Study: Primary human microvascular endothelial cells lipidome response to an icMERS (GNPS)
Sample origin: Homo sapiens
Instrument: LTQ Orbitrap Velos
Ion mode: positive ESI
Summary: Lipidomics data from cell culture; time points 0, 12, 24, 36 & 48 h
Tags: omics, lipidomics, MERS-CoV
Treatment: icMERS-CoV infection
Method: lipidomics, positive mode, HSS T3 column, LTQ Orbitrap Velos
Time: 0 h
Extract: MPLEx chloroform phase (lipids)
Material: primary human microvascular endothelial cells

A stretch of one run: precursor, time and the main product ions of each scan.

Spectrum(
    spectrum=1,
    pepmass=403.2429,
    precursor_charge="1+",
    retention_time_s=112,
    Mz=[98.098,205.168,255.154,301.157,313.062,329.237,340.238,343.123,347.317,357.950,360.227,368.345,385.343,386.269],
    RelativeIntensity=[0.21,0.38,0.22,0.33,0.22,0.21,0.25,0.32,0.25,0.67,0.25,0.23,0.90,1.00]
)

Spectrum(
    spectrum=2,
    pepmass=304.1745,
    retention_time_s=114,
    Mz=[95.099,99.126,111.133,113.062,129.154,157.185,193.241,230.225,241.199,251.108,259.219,269.178,287.084,296.201],
    RelativeIntensity=[0.06,0.07,0.08,0.07,0.05,0.05,0.09,0.04,0.23,0.08,0.16,0.10,1.00,0.08]
)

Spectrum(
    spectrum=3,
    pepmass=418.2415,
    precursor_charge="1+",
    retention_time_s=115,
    Mz=[111.111,153.162,157.108,185.122,288.309,313.071,330.337,341.204,355.269,361.057,373.304,383.244,400.413,401.324],
    RelativeIntensity=[0.08,0.08,0.11,0.09,0.08,0.10,0.10,0.14,0.38,0.12,0.33,0.30,0.23,1.00]
)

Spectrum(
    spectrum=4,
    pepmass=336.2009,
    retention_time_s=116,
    Mz=[95.055,97.106,99.074,115.133,159.185,203.224,223.994,226.934,238.246,250.779,262.249,273.260,301.303,318.249],
    RelativeIntensity=[0.11,0.27,0.12,0.32,0.09,0.10,0.10,0.18,0.08,0.09,0.09,0.27,0.33,1.00]
)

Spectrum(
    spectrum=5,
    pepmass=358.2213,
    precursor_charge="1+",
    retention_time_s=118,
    Mz=[138.160,169.167,241.217,267.275,271.103,283.188,299.061,303.261,311.052,314.335,315.139,318.354,337.192,341.270],
    RelativeIntensity=[0.36,0.33,0.41,0.26,0.41,0.43,0.83,0.28,0.49,0.66,0.37,0.64,0.45,1.00]
)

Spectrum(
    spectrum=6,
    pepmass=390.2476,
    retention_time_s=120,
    Mz=[111.103,123.166,125.158,157.069,183.229,260.248,295.268,306.246,327.218,330.307,345.206,355.193,372.338,373.179],
    RelativeIntensity=[0.13,0.12,0.14,0.12,0.14,0.28,0.13,0.29,0.57,0.15,0.78,0.11,0.44,1.00]
)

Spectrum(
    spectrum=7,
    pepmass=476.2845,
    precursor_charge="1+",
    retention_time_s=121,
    Mz=[174.123,299.238,374.754,389.213,404.287,415.825,419.407,431.279,432.243,437.051,442.372,445.310,459.233,460.250],
    RelativeIntensity=[0.20,0.16,0.15,0.17,0.17,0.14,0.35,0.15,0.24,0.18,0.23,0.14,1.00,0.71]
)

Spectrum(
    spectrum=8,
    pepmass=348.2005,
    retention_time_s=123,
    Mz=[115.010,127.079,153.154,185.171,193.221,195.201,225.218,267.187,289.303,303.202,313.206,320.164,330.193,331.172],
    RelativeIntensity=[0.08,0.15,0.10,0.11,0.10,0.10,0.23,0.11,0.08,0.25,0.17,0.11,0.68,1.00]
)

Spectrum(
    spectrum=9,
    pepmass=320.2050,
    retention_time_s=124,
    Mz=[99.089,115.097,157.052,171.052,239.862,257.163,260.235,263.065,275.264,278.742,284.999,292.259,302.130,303.201],
    RelativeIntensity=[0.14,0.10,0.15,0.09,0.07,0.29,0.07,0.13,0.23,0.08,0.25,0.07,0.12,1.00]
)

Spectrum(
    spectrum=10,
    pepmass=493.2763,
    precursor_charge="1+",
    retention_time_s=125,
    Mz=[156.139,180.145,277.157,285.135,305.164,363.386,395.056,400.408,419.340,431.242,433.212,475.304,476.079,478.522],
    RelativeIntensity=[0.17,0.16,0.25,0.17,0.18,0.29,0.20,0.15,0.22,0.16,0.37,1.00,0.28,0.20]
)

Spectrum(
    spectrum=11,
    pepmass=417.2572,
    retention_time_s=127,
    Mz=[113.137,263.253,267.068,313.122,319.165,329.253,354.270,371.271,372.293,381.297,382.266,395.179,399.231,400.246],
    RelativeIntensity=[0.19,0.19,0.20,0.16,0.16,0.49,0.16,0.34,0.38,0.18,0.23,0.17,0.58,1.00]
)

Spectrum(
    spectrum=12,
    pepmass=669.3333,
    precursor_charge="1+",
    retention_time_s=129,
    Mz=[295.361,340.067,381.362,397.100,484.426,607.303,650.770,652.276],
    RelativeIntensity=[0.62,0.19,0.04,0.06,0.05,0.07,0.10,1.00]
)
